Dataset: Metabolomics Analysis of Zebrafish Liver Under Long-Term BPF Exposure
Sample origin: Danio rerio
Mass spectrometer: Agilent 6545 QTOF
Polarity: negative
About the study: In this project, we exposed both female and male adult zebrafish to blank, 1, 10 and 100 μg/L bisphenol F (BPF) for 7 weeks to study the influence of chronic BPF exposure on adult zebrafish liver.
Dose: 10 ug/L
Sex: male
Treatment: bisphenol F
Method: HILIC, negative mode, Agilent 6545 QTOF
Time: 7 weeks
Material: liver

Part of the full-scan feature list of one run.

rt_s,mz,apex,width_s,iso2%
9,119.0,1.2e4,4,-
16,183.0,3.3e2,14,-
21,246.0,3.1e2,14,-
22,495.0,3.0e2,13,-
28,85.0,3.1e2,12,-
31,491.0,2.7e2,17,-
34,119.0,1.3e4,11,-
37,150.0,3.3e2,18,-
38,97.0,4.7e2,14,-
40,104.0,9.6e2,21,-
40,129.0,2.7e2,18,-
44,83.0,6.3e2,18,-
44,143.1,5.8e2,10,-
44,121.0,4.8e2,26,-
44,560.9,3.1e2,6,-
46,154.9,3.9e2,12,-
47,87.0,6.0e2,37,-
47,101.1,5.1e2,13,-
47,171.1,2.5e2,7,-
48,116.9,1.4e3,19,-
48,136.0,4.8e2,23,-
48,272.9,4.2e2,14,-
49,173.0,1.9e3,15,-
49,336.9,6.6e2,15,-
49,208.9,5.3e2,14,-
50,169.1,6.4e2,17,-
50,171.0,5.0e2,16,-
50,258.9,4.1e2,15,-
53,509.3,1.3e4,5,6
53,499.2,5.0e2,15,-
53,485.1,4.8e2,18,-
53,101.1,4.1e2,4,-
54,865.5,2.6e4,5,14
54,489.3,2.6e3,7,-
54,337.2,1.0e3,6,-
54,381.2,4.6e2,22,-
54,966.0,3.1e2,13,-
55,311.2,1.6e4,6,4
55,325.2,1.4e4,6,3
55,339.2,8.5e3,7,-
55,265.1,3.0e3,7,-
55,319.2,8.6e2,5,-
55,279.2,5.5e2,7,-
55,747.5,4.8e2,12,-
56,321.2,1.5e4,6,5
56,473.3,1.4e4,7,4
56,297.2,5.3e3,6,-
56,315.1,1.4e3,6,-
56,535.3,1.2e3,8,-
56,719.5,8.5e2,5,-
56,362.2,6.9e2,6,-
56,309.2,6.5e2,11,-
57,283.3,1.2e5,4,1
57,327.2,3.0e4,6,7
57,605.4,6.0e3,6,-
57,305.2,2.3e3,9,-
57,229.1,1.3e3,6,-
57,309.3,9.3e2,6,-
57,311.3,7.1e2,6,-
57,269.2,6.3e2,6,-
57,349.3,3.5e2,4,-
58,255.2,2.2e5,5,1
58,885.6,3.1e4,5,8
58,883.5,2.1e4,5,-
58,834.5,1.8e4,5,15
58,281.3,1.6e4,5,-
58,279.2,1.0e4,6,-
58,806.5,9.0e3,5,18
58,301.2,4.7e3,7,-
58,881.5,3.3e3,5,-
58,857.5,1.8e3,5,-
58,303.2,1.8e3,7,-
58,909.6,1.7e3,6,-
58,911.6,1.4e3,5,-
58,907.5,9.5e2,6,-
58,862.6,7.8e2,5,-
58,454.2,7.3e2,5,-
58,832.5,7.2e2,6,-
58,820.5,6.3e2,5,-
58,860.5,5.7e2,4,-
58,810.5,4.6e2,4,-
58,239.1,2.9e2,20,-
59,654.3,1.1e3,7,-
59,253.2,9.4e2,7,-
59,855.5,9.4e2,6,-
59,309.2,7.8e2,11,-
59,378.2,6.7e2,8,-
59,297.2,6.0e2,6,-
59,277.2,5.8e2,5,-
59,299.3,5.4e2,6,-
59,277.2,5.1e2,5,-
59,241.2,4.4e2,4,-
59,101.0,4.0e2,7,-
59,555.3,3.8e2,5,-
59,313.2,3.6e2,4,-
60,269.1,2.1e3,9,14
60,227.2,1.9e3,6,-
61,293.2,8.1e4,6,1
61,429.4,5.3e3,6,-
61,515.3,4.4e3,7,9
61,199.2,1.2e3,7,-
61,786.5,9.9e2,8,-
61,236.1,9.0e2,7,-
61,312.3,8.7e2,7,-
61,115.1,7.2e2,33,-
61,143.1,5.3e2,13,-
61,776.5,4.2e2,5,-
61,712.3,4.2e2,9,-
61,445.4,3.5e2,5,-
62,762.5,1.1e4,7,18
62,790.5,4.8e3,6,17
62,697.3,2.8e3,7,-
62,788.5,1.6e3,6,-
62,746.5,8.7e2,7,-
62,267.2,8.3e2,9,-
62,248.1,7.7e2,5,-
62,766.5,6.7e2,6,-
62,125.9,5.8e2,18,-
62,221.2,5.3e2,11,-
62,591.4,5.3e2,9,-
62,816.5,5.0e2,12,-
62,738.5,4.4e2,6,-
62,740.3,4.4e2,14,-
62,101.1,4.1e2,13,-
63,336.3,3.9e3,7,-
63,736.5,8.2e2,6,-
63,239.1,8.2e2,9,-
63,205.2,6.7e2,8,-
63,253.1,5.2e2,11,-
64,892.6,4.7e3,9,-
64,960.6,1.1e3,9,-
64,848.6,5.6e2,16,-
64,185.2,5.4e2,7,-
64,878.6,4.1e2,8,-
64,768.4,4.1e2,13,-
64,934.6,3.5e2,5,-
65,866.6,5.2e4,8,11
65,157.1,9.3e3,7,-
65,840.5,5.5e3,9,-
65,850.6,3.4e3,9,-
65,890.6,3.0e3,9,-
65,852.6,2.6e3,9,15
65,842.5,2.2e3,10,-
65,938.6,1.9e3,9,-
65,894.6,1.9e3,10,-
65,844.6,1.1e3,10,-
65,880.6,1.0e3,9,-
65,912.5,1.0e3,10,-
65,864.5,8.7e2,9,-
65,846.6,8.5e2,10,-
65,824.5,6.0e2,10,-
65,932.6,5.2e2,8,-
65,802.6,4.5e2,10,-
65,876.6,4.5e2,9,-
65,248.1,3.7e2,4,-
65,920.6,3.7e2,8,-
65,966.0,3.2e2,14,-
66,820.6,8.0e3,9,9
66,171.1,5.0e3,7,-
66,818.6,4.5e3,9,-
66,804.6,8.6e2,11,-
66,165.0,7.9e2,9,-
66,826.6,3.6e2,7,-
67,794.5,4.6e2,10,-
67,97.0,4.0e2,23,-
67,289.1,3.9e2,5,-
68,183.0,3.7e2,39,-
69,531.3,1.5e5,8,4
69,113.0,4.7e3,7,-
69,143.1,2.3e3,9,-
69,529.3,7.8e2,10,-
70,69.0,7.6e2,6,-
70,873.7,3.8e2,8,-
71,498.3,9.0e2,9,-
72,763.6,3.8e3,7,-
72,333.1,4.7e2,4,-
72,747.6,3.2e2,4,-
73,129.1,9.2e2,8,-
73,568.3,3.4e2,5,-
74,214.0,7.5e2,16,-
75,524.3,1.7e3,4,-
75,599.3,1.5e3,5,-
75,619.3,9.7e2,5,-
75,650.4,9.1e2,4,-
75,129.1,5.8e2,10,-
76,582.3,3.9e3,4,-
76,628.3,3.1e3,5,-
76,480.3,2.6e3,5,-
76,584.4,2.4e3,4,-
76,115.1,1.6e3,8,-
76,547.3,7.3e2,4,-
76,352.3,5.6e2,20,-
77,556.3,4.5e4,4,-
77,91.0,1.5e4,43,3
77,242.1,1.1e4,4,-
77,514.3,4.2e3,3,-
77,103.0,3.9e3,5,-
77,540.3,3.3e3,4,-
77,452.3,3.0e3,4,-
77,134.0,2.2e3,4,-
77,580.3,2.1e3,5,-
77,237.1,1.6e3,14,-
77,213.1,1.0e3,6,-
77,75.0,7.3e2,43,-
78,198.0,7.5e2,4,-
78,87.0,5.2e2,26,-
79,89.0,7.4e2,9,-
79,140.1,5.4e2,9,-
80,229.1,4.2e2,7,-
80,147.0,4.0e2,7,-
81,169.1,1.3e3,12,-
81,215.1,5.7e2,9,-
81,184.1,5.1e2,10,-
81,173.0,3.9e2,6,-
81,175.0,3.7e2,8,-
81,128.0,3.4e2,7,-
82,84.0,1.7e3,17,-
82,705.3,1.2e3,11,-
82,343.1,5.3e2,12,-
82,560.9,4.3e2,22,-
83,173.0,3.6e3,13,-
83,155.0,8.5e2,15,-
83,208.9,7.6e2,16,-
83,499.2,4.1e2,15,-
84,232.9,4.3e2,15,-
84,105.9,3.2e2,12,-
85,210.9,4.2e2,14,-
86,174.0,4.0e2,10,-
87,485.1,4.5e2,20,-
91,336.9,5.7e2,29,-
93,195.9,2.9e2,18,-
94,75.0,5.0e2,9,-
95,272.9,5.2e2,23,-
96,194.9,1.9e3,31,-
97,284.3,2.9e2,9,-
98,150.0,4.6e2,76,-
98,92.0,3.9e2,8,-
100,337.9,3.2e3,180,-
100,339.9,1.3e3,150,-
100,136.0,8.5e2,14,-
101,101.0,1.0e3,7,-
101,105.9,3.1e2,6,-
102,87.0,3.6e2,14,-
102,89.0,2.5e2,11,-
103,325.2,1.4e3,26,-
103,297.2,9.3e2,18,-
103,213.1,6.7e2,10,-
104,198.0,5.8e2,12,-
104,820.6,3.1e2,7,-
104,205.9,3.0e2,7,-
104,885.5,2.6e2,7,-
105,166.1,9.8e3,12,6
105,242.0,3.0e3,15,-
105,311.2,1.9e3,24,-
105,866.5,6.7e2,12,-
105,256.1,6.1e2,19,-
106,183.0,1.5e3,15,-
106,325.2,1.5e3,6,-
106,293.2,8.6e2,14,-
106,199.0,8.3e2,13,-
106,97.0,7.8e2,11,-
106,966.0,3.6e2,102,-
107,249.0,1.2e5,19,-
107,114.9,4.6e3,13,-
107,116.9,3.4e3,15,-
107,258.9,9.9e2,14,-
107,381.2,3.5e2,8,-
107,276.9,3.2e2,6,-
108,113.0,2.0e3,14,-
108,228.0,9.5e2,6,-
108,238.1,4.8e2,16,-
108,265.1,4.0e2,16,-
108,139.0,3.3e2,9,-
108,69.0,3.0e2,8,-
108,763.6,2.9e2,5,-
108,99.0,2.8e2,6,-
109,237.1,2.2e3,9,18
109,248.1,5.5e2,4,-
110,136.0,6.7e2,13,-
110,171.1,3.6e2,16,-
111,556.3,2.1e4,4,-
111,514.3,1.6e4,4,-
111,547.3,2.3e3,4,-
111,101.0,1.9e3,8,-
111,524.3,1.5e3,4,-
111,157.1,6.1e2,6,-
112,91.0,1.2e4,113,-
112,121.0,2.9e3,4,-
112,578.3,1.3e3,5,-
112,81.0,1.0e3,7,-
112,75.0,8.3e2,38,-
112,117.0,5.1e2,5,-
113,134.0,8.9e3,4,-
113,115.1,6.6e2,32,-
113,101.1,6.4e2,60,-
113,280.1,4.5e2,5,-
113,129.1,3.1e2,5,-
114,157.1,5.9e2,13,-
114,165.0,4.5e2,6,-
114,123.9,4.0e2,41,-
116,137.0,3.4e2,6,-
117,96.0,7.0e2,124,-
118,234.1,2.0e3,8,-
118,408.0,4.4e2,7,-
118,145.0,1.6e3,9,-
118,87.0,9.0e2,15,-
118,284.3,3.5e2,68,-
118,195.9,3.1e2,12,-
119,77.0,7.8e2,124,-
122,272.9,4.9e2,129,-
122,256.2,3.5e2,14,-
123,111.0,9.5e2,9,-
123,498.3,6.1e2,8,-
123,85.0,4.6e2,16,-
124,85.0,4.5e2,25,-
125,83.0,1.4e3,12,-
127,539.3,3.6e2,8,-
128,210.0,3.6e2,5,-
128,170.1,2.7e2,8,-
129,200.0,3.8e2,8,-
131,208.9,6.1e2,30,-
131,87.0,5.4e2,12,-
131,171.1,3.0e2,13,-
132,103.0,6.2e2,16,-
132,154.9,4.9e2,30,-
132,100.0,4.5e2,8,-
132,111.0,3.9e2,7,-
132,560.9,3.3e2,29,-
133,73.0,4.5e2,8,-
133,256.2,3.2e2,32,-
134,485.1,3.8e2,29,-
134,106.0,2.9e2,7,-
135,163.0,4.0e2,6,-
136,232.9,3.6e2,29,-
137,115.1,6.4e2,7,-
138,173.0,2.2e3,32,-
139,87.0,5.0e2,14,-
140,195.9,3.0e2,4,-
142,174.0,3.0e2,14,-
143,129.1,3.3e2,10,-
148,115.1,6.6e2,10,-
150,147.0,1.4e3,10,-
150,339.9,5.6e2,10,-
152,236.0,1.6e3,20,-
152,273.1,8.7e2,12,-
155,143.1,5.4e2,17,-
157,87.0,4.6e2,12,-
160,115.1,7.3e2,13,-
161,117.0,1.2e3,16,-
161,129.0,3.0e2,10,-
161,171.1,2.9e2,22,-
162,221.0,1.8e3,17,-
163,157.1,5.1e2,18,-
164,395.0,4.1e2,14,-
165,263.0,6.4e2,14,-
166,166.0,1.9e3,14,-
168,85.0,2.8e2,15,-
169,134.0,1.4e3,14,-
170,256.2,2.9e2,15,-
174,325.2,6.3e2,71,-
175,167.1,3.1e2,25,-
176,196.0,8.0e2,9,-
177,89.0,1.7e3,8,-
177,91.0,8.2e2,11,-
178,210.0,7.4e2,16,-
180,115.1,6.8e2,66,-
180,157.1,5.8e2,18,-
181,256.2,3.2e2,8,-
182,101.0,4.6e2,203,-
183,143.1,5.4e2,17,-
183,198.0,3.3e2,13,-
184,89.0,2.6e3,7,-
186,293.2,5.7e2,134,-
187,218.1,1.1e3,20,-
188,297.2,4.8e2,100,-
189,111.0,5.3e2,11,-
191,123.9,3.3e2,60,-
191,256.2,3.1e2,8,-
192,237.1,8.0e2,101,-
193,258.9,4.8e2,99,-
194,97.0,5.4e2,102,-
194,232.9,3.5e2,30,-
195,343.1,2.8e2,17,-
197,143.1,5.6e2,8,-
197,101.1,4.8e2,38,-
197,145.0,3.5e2,17,-
199,171.1,3.1e2,13,-
200,166.1,3.0e3,176,-
200,177.0,4.3e2,23,-
201,208.9,5.0e2,75,-
201,160.1,4.2e2,26,-
202,143.1,5.0e2,6,-
203,485.1,2.8e2,7,-
210,87.0,5.1e2,85,-
212,232.9,4.1e2,33,-
214,143.1,5.0e2,8,-
215,152.0,1.2e4,29,-
216,157.1,4.6e2,27,-
217,326.0,7.5e2,22,-
218,194.9,1.7e3,205,-
